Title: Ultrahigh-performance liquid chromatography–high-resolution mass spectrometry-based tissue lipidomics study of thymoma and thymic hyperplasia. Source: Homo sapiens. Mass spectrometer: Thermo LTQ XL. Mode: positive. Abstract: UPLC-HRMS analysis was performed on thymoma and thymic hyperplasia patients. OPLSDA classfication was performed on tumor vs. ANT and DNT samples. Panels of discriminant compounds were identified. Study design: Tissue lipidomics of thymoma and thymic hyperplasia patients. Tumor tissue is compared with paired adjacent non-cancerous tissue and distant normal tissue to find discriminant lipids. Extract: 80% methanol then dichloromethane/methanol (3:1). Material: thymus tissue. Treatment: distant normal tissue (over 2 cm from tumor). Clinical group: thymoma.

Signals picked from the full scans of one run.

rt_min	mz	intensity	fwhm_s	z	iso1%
14.27	384.372	1.2e4	36	-	-
14.27	384.380	6.6e3	33	-	-
14.27	800.613	6.1e3	9	-	-
14.27	383.337	5.7e3	8	-	-
14.27	171.992	4.9e3	23	-	-
14.27	844.605	4.5e3	16	-	-
14.27	111.055	4.3e3	10	-	-
14.29	774.599	1.9e4	11	-	-
14.29	680.581	8.8e3	10	1	49
14.29	806.648	6.1e3	13	-	-
14.29	842.662	5.4e3	15	-	-
14.29	788.647	4.6e3	15	-	-
14.31	784.665	2.9e4	8	1	45
14.31	1122.788	7.9e3	11	1	64
14.31	816.662	6.5e3	7	-	-
14.31	706.597	6.4e3	6	-	-
14.31	744.590	6.2e3	18	-	-
14.31	799.828	5.2e3	15	-	-
14.31	791.683	5.0e3	14	-	-
14.31	331.340	4.8e3	93	-	-
14.31	760.585	4.7e3	62	-	-
14.31	229.199	4.6e3	68	-	-
14.31	785.682	4.4e3	7	-	-
14.31	759.223	4.4e3	16	-	-
14.31	824.614	4.1e3	8	-	-
14.31	212.149	4.1e3	20	-	-
14.31	790.648	4.1e3	18	-	-
14.31	792.639	4.0e3	7	-	-
14.31	161.107	4.0e3	16	-	-
14.32	198.083	1.4e4	18	-	-
14.32	199.959	9.3e3	22	-	-
14.34	339.332	5.7e3	25	-	-
14.34	616.078	4.4e3	15	-	-
14.34	384.385	4.2e3	20	-	-
14.36	816.703	2.8e4	9	-	-
14.36	250.956	2.3e4	112	-	-
14.36	384.326	1.0e4	39	-	-
14.37	384.367	1.1e4	43	-	-
14.37	788.632	6.1e3	9	-	-
14.37	966.310	5.3e3	4	-	-
